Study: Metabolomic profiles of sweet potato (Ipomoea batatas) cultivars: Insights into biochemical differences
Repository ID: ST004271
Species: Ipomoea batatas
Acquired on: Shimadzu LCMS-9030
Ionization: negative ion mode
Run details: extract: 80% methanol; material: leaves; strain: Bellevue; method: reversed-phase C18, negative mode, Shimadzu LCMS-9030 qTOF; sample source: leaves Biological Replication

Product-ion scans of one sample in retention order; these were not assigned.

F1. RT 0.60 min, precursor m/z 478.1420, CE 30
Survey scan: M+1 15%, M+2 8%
strong (>30%): 135.9200

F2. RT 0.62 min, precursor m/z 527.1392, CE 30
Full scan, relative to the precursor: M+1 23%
strong (>30%): 185.0221
medium (5-30%): 110.9850
weak (<5%): 152.9953

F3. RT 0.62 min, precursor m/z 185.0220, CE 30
strong (>30%): 110.9846

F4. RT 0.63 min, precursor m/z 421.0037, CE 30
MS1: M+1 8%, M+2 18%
strong (>30%): 111.0080 191.0191 191.0567
medium (5-30%): 129.0200 154.9977 173.0083

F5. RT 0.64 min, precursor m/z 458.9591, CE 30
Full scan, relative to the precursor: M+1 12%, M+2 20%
strong (>30%): 111.0085 191.0195
medium (5-30%): 191.0558

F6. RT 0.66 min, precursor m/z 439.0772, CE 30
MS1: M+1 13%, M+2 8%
strong (>30%): 205.4302

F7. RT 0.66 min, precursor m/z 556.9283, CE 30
strong (>30%): 111.0086 191.0199
medium (5-30%): 173.0102

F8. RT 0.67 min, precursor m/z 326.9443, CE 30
strong (>30%): 111.0085
medium (5-30%): 191.0560

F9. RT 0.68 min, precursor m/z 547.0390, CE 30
strong (>30%): 111.0083 191.0191 317.0551
medium (5-30%): 173.0059

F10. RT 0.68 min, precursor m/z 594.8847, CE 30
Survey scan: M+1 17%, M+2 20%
strong (>30%): 191.0187
medium (5-30%): 111.0079

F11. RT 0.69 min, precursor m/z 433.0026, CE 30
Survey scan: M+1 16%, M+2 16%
strong (>30%): 111.0079
medium (5-30%): 191.0180

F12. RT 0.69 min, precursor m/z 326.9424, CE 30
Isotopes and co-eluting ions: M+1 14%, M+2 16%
strong (>30%): 111.0085
medium (5-30%): 191.0562
weak (<5%): 129.0176

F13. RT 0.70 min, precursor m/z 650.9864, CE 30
strong (>30%): 191.0194
medium (5-30%): 111.0086 166.6799 458.9597

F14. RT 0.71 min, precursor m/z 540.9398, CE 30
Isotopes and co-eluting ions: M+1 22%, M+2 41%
strong (>30%): 244.9017 258.9177
medium (5-30%): 191.0204

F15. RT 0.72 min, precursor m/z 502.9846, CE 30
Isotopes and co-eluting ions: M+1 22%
strong (>30%): 206.9458
medium (5-30%): 134.9611 178.9522 196.9951

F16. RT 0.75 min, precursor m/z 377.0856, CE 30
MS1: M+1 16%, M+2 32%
strong (>30%): 185.0221

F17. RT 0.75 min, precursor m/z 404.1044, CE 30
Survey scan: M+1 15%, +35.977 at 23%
strong (>30%): 196.6980

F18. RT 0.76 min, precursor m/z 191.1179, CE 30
strong (>30%): 111.0082
weak (<5%): 127.0385

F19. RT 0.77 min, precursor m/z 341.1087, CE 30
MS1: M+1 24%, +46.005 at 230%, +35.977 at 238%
strong (>30%): 276.3767

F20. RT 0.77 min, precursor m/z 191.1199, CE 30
strong (>30%): 111.0083

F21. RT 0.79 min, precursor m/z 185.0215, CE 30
strong (>30%): 110.9846

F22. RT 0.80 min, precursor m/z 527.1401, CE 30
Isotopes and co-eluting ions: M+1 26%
strong (>30%): 185.0226
medium (5-30%): 110.9846

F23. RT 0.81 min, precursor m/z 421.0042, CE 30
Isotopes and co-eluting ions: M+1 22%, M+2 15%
strong (>30%): 111.0080 191.0198
medium (5-30%): 129.0196 173.0080

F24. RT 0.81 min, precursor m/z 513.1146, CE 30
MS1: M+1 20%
strong (>30%): 283.0718

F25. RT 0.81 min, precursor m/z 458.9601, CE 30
strong (>30%): 111.0097 191.0191

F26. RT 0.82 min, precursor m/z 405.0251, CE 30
strong (>30%): 111.0088 125.0094 191.0192 196.9949
medium (5-30%): 109.9864

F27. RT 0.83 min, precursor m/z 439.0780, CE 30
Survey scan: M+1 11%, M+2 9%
strong (>30%): 167.0236

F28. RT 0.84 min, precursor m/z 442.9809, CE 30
strong (>30%): 111.0060

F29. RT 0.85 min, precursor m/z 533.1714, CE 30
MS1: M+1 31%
strong (>30%): 191.0559

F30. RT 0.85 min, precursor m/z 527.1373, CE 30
strong (>30%): 110.9858 185.0217
